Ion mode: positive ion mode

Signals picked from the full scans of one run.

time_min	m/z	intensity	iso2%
18.02	380.803	1.0e1	-
18.03	115.972	3.8e1	-
18.03	148.470	1.2e1	-
18.04	478.724	1.6e1	-
18.05	285.894	2.4e1	-
18.05	525.709	1.9e1	-
18.05	102.013	7.1e0	-
18.05	521.752	6.1e0	-
18.05	276.902	3.6e1	-
18.05	270.891	1.4e1	-
18.05	273.901	1.0e1	-
18.05	206.933	6.4e0	-
18.05	102.509	6.1e0	-
18.06	480.726	3.2e1	-
18.06	238.373	2.4e1	-
18.06	206.435	9.1e0	-
18.07	199.990	1.2e1	-
18.08	121.961	5.1e0	-
18.09	247.870	2.5e1	-
18.09	218.873	1.4e1	-
18.09	143.040	1.1e1	-
18.09	201.870	6.1e0	-
18.09	109.967	5.1e0	-
18.10	113.014	8.2e0	-
18.12	149.957	2.2e1	-
18.12	242.896	8.1e0	-
18.13	152.997	1.2e1	-
18.13	125.476	6.1e0	-
18.14	276.896	3.8e1	-
18.14	100.012	8.1e0	-
18.14	127.970	7.1e0	-
18.15	143.963	4.8e1	-
18.15	131.937	7.1e0	-
18.16	126.971	1.7e1	-
18.16	144.992	1.5e1	-
18.16	270.896	1.5e1	-
18.16	538.711	5.1e0	-
18.16	140.961	2.1e1	-
18.16	213.886	6.1e0	-
18.17	145.934	4.2e1	-
18.17	115.968	3.9e1	-
18.17	110.522	8.9e0	-
18.18	100.510	1.8e1	-
18.20	408.794	4.9e1	-
18.20	185.987	1.0e1	-
18.21	303.887	3.1e1	-
18.21	245.866	1.0e1	-
18.21	218.868	1.0e1	-
18.21	116.973	7.1e0	-
18.21	107.954	5.1e0	-
18.22	241.886	2.4e1	-
18.22	244.874	1.3e1	-
18.22	108.958	9.1e0	-
18.22	365.807	8.1e0	-
18.22	151.950	8.1e0	-
18.22	101.964	8.1e0	-
18.23	262.866	2.4e1	-
18.23	105.967	5.1e0	-
18.24	145.934	3.5e1	-
18.24	138.977	9.1e0	-
18.24	195.916	5.8e0	-
18.24	141.890	5.1e0	-
18.25	143.035	4.3e0	-
18.26	318.802	1.2e1	-
18.26	108.965	9.1e0	-
18.26	131.934	8.1e0	-
18.26	124.962	6.1e0	-
18.27	117.936	2.3e1	-
18.27	288.895	1.2e1	-
18.27	110.519	5.1e0	-
18.28	146.944	1.4e1	-
18.29	294.881	6.1e0	-
18.30	287.890	3.6e1	-
18.30	112.962	2.2e1	-
18.31	153.947	8.7e0	-
18.31	286.889	7.3e0	-
18.32	303.892	2.5e1	-
18.32	193.924	1.1e1	-
18.32	453.784	1.8e1	-
18.32	201.003	1.4e1	-
18.33	115.971	2.2e1	-
18.33	137.964	1.1e1	-
18.34	408.796	2.9e1	-
18.34	241.891	2.5e1	-
18.34	264.862	6.1e0	-
18.35	163.943	1.1e1	-
18.35	171.994	1.1e1	-
18.36	513.818	5.1e0	-
18.37	118.943	1.6e1	-
18.37	512.825	1.0e1	-
18.37	112.018	9.1e0	-
18.38	158.009	9.5e0	-
18.38	159.967	4.7e1	-
18.38	363.800	2.0e1	-
18.38	100.931	9.9e0	-
18.38	300.901	7.1e0	-
18.39	241.887	2.1e1	-
18.40	110.018	1.4e1	-
18.41	176.974	5.1e0	-
18.43	108.966	6.1e0	-
18.43	143.963	4.2e1	-
18.44	156.973	1.4e1	-
18.44	272.903	5.1e0	-
18.45	115.964	1.3e1	-
18.45	126.961	1.2e1	-
18.45	275.894	1.2e1	-
18.46	114.970	2.6e1	-
18.46	112.958	1.6e1	-
18.47	157.993	9.1e0	-
18.47	171.998	6.1e0	-
18.48	135.949	1.6e1	-
18.48	303.885	1.5e1	-
18.48	126.966	9.3e0	-
18.49	262.862	1.8e1	-
18.49	145.929	2.9e1	-
18.51	139.966	4.5e1	-
18.51	412.765	5.1e0	-
18.53	146.940	1.6e1	-
18.54	275.888	9.1e0	-
18.54	131.970	6.1e0	-
18.54	143.960	4.0e1	-
18.54	246.863	3.1e1	-
18.54	100.935	9.4e0	-
18.55	140.996	9.1e0	-
18.55	236.940	8.1e0	-
18.56	101.965	7.1e0	-
18.58	263.867	2.1e1	-
18.58	195.906	7.1e0	-
18.58	158.002	6.1e0	-
18.59	258.892	3.8e1	-
18.60	193.932	1.1e1	-
18.60	169.980	5.1e0	-
18.60	154.972	1.1e1	-
18.60	201.019	5.1e0	-
18.61	107.956	1.1e1	-
18.62	114.974	1.6e1	-
18.62	116.952	5.1e0	-
18.64	102.091	8.1e0	-
18.65	258.888	3.5e1	-
18.65	241.896	2.3e1	-
18.65	111.028	7.6e0	-
18.65	159.973	2.6e1	-
18.65	291.850	5.1e0	-
18.66	135.947	2.8e1	-
18.67	304.887	8.1e0	-
18.69	114.966	1.7e1	-
18.69	453.798	8.1e0	-
18.69	187.959	5.1e0	-
18.70	263.872	2.1e1	-
18.71	276.902	1.4e1	-
18.71	126.956	7.1e0	-
18.71	137.964	5.1e0	-
18.72	408.785	1.5e1	-
18.73	186.965	3.8e1	-
18.73	246.865	1.9e1	-
18.73	137.964	5.1e0	-
18.74	111.975	1.2e1	-
18.74	261.888	5.5e0	-
18.75	258.895	3.4e1	-
18.75	101.969	6.1e0	-
18.77	146.940	2.1e1	-
18.77	116.948	7.3e0	-
18.77	111.025	7.1e0	-
18.78	159.969	2.0e1	-
18.79	139.964	2.6e1	-
18.80	145.938	3.9e1	-
18.80	241.891	1.8e1	-
18.80	156.972	6.1e0	-
18.81	201.019	6.0e0	-
18.82	112.961	5.8e0	-
18.82	125.965	5.1e0	-
18.83	258.889	2.3e1	-
18.86	118.945	4.8e1	-
18.86	143.962	4.1e1	-
18.87	186.960	3.5e1	-
18.87	142.961	2.6e1	-
18.87	135.948	4.1e1	-
18.87	145.932	3.4e1	-
18.87	114.970	1.7e1	-
18.87	512.823	8.1e0	-
18.89	100.929	8.1e0	-
18.90	159.971	2.1e1	-
18.91	241.887	1.8e1	-
18.91	136.960	5.1e0	-
18.92	107.951	1.8e1	-
18.92	154.966	1.1e1	-
18.93	145.937	4.3e1	-
18.95	116.947	5.1e0	-
18.97	186.965	3.3e1	-
18.97	100.936	1.0e1	-
18.98	149.959	7.1e0	-
19.00	146.938	1.5e1	-
19.00	182.980	1.0e1	-
19.01	163.940	1.6e1	-
19.01	303.890	1.2e1	-
19.02	114.969	1.4e1	-
19.02	102.095	1.1e1	-
19.05	201.019	5.1e0	-
19.10	139.965	2.4e1	-
19.11	112.960	6.1e0	-
